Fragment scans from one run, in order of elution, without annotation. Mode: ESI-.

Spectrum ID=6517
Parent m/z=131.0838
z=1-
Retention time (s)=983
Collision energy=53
131.084	100
85.067	11
91.974	9
113.993	7
51.031	5
//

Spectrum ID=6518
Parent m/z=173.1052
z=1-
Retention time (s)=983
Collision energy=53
132.088	100
61.988	87
131.084	40
151.931	6
139.151	5
76.010	5
//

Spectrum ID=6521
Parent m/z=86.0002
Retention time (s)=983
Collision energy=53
86.000	100
75.765	42
67.010	41
56.226	35
//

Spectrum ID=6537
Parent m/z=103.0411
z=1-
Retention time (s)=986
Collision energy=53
59.014	100
73.030	100
103.041	87
57.035	60
57.941	35
//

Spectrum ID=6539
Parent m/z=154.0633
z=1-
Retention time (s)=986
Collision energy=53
114.057	100
91.974	42
93.896	40
150.724	37
60.579	37
61.472	32
57.883	31
//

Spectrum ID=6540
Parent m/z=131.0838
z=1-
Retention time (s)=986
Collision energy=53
123.880	100
67.568	92
60.889	92
//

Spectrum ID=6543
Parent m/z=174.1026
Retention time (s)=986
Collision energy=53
132.088	100
131.084	32
61.988	6
157.082	4
91.974	3
58.041	1
//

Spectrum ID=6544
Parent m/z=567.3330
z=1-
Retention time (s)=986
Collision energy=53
131.084	100
91.975	52
173.105	37
456.973	27
442.908	26
542.312	24
133.014	22
54.921	19
//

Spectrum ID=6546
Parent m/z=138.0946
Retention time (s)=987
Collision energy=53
138.095	100
111.886	9
107.845	8
76.084	8
//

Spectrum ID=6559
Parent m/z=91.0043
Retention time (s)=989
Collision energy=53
63.049	100
58.894	96
56.038	90
//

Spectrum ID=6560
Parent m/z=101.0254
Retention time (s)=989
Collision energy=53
91.976	100
101.025	43
81.752	35
59.014	34
84.220	30
58.524	27
//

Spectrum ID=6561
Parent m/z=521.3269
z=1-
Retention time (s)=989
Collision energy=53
131.084	100
173.106	31
347.216	25
91.973	8
219.920	7
156.080	5
54.071	5
//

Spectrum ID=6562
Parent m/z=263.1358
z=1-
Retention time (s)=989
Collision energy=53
91.975	100
200.830	59
257.238	51
86.073	50
193.057	48
72.998	43
//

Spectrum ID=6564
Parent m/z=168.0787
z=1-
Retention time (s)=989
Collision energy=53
168.079	100
151.052	45
72.009	18
91.039	13
70.958	13
//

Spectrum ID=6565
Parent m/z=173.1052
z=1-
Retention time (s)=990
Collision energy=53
133.089	100
132.087	23
91.976	20
146.962	12
147.880	6
136.066	6
//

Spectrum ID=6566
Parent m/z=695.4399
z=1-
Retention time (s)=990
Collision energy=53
131.084	100
173.105	62
91.975	55
347.214	25
520.229	19
180.141	18
638.367	17
136.945	16
64.984	15
//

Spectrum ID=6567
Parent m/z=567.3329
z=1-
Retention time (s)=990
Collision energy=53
91.975	100
545.796	66
280.303	61
59.046	39
//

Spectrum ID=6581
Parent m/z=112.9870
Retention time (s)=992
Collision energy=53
68.996	100
64.008	9
62.805	8
74.493	7
62.669	7
//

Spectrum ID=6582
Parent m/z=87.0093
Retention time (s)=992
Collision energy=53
87.009	100
58.913	21
65.705	20
50.261	18
79.322	18
61.672	18
79.235	17
57.136	17
52.583	17
56.550	16
56.048	15
//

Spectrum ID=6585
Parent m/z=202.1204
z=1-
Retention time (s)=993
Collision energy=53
202.121	100
145.100	40
91.976	29
132.146	25
63.935	23
78.053	22
//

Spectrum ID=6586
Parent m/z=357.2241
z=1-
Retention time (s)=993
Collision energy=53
202.095	100
138.305	99
292.193	83
69.144	78
79.285	78
176.664	76
51.305	69
54.279	62
//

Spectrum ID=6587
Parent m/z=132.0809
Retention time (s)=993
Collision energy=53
115.638	100
64.514	84
67.511	82
69.819	81
51.262	70
//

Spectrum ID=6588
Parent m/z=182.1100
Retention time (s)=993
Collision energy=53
137.091	100
138.095	34
82.628	30
96.595	30
84.768	28
87.168	26
58.496	24
53.124	24
63.855	23
62.498	23
116.806	23
82.817	22
53.221	22
//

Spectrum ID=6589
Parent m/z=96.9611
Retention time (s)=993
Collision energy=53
96.961	100
79.958	35
78.959	17
91.973	5
//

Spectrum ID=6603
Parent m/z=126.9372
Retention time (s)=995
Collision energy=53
82.947	100
73.018	28
//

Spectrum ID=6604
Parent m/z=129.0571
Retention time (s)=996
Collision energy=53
84.944	100
91.974	93
64.385	64
59.052	60
82.820	55
62.821	54
52.284	52
54.793	47
53.282	45
//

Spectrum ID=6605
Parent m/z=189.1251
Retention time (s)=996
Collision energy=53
189.125	100
145.831	9
99.960	8
78.886	7
//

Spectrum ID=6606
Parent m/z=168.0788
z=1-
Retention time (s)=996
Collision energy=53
152.056	100
108.454	30
131.542	28
88.095	24
79.714	24
104.582	22
85.610	21
63.656	20
//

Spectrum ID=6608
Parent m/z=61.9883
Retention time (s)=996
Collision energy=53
61.988	100
//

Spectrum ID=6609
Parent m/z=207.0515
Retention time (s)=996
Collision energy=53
91.975	100
122.605	81
187.990	80
135.612	79
82.620	79
86.759	77
138.313	73
50.508	58
//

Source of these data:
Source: Rattus norvegicus
Acquired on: Thermo Q Exactive Orbitrap
Material: serum
Dose: 15 mg/kg/day
Time: 3 weeks treatment
Treatment: fluoxetine
Health: control (group housed)
Sample: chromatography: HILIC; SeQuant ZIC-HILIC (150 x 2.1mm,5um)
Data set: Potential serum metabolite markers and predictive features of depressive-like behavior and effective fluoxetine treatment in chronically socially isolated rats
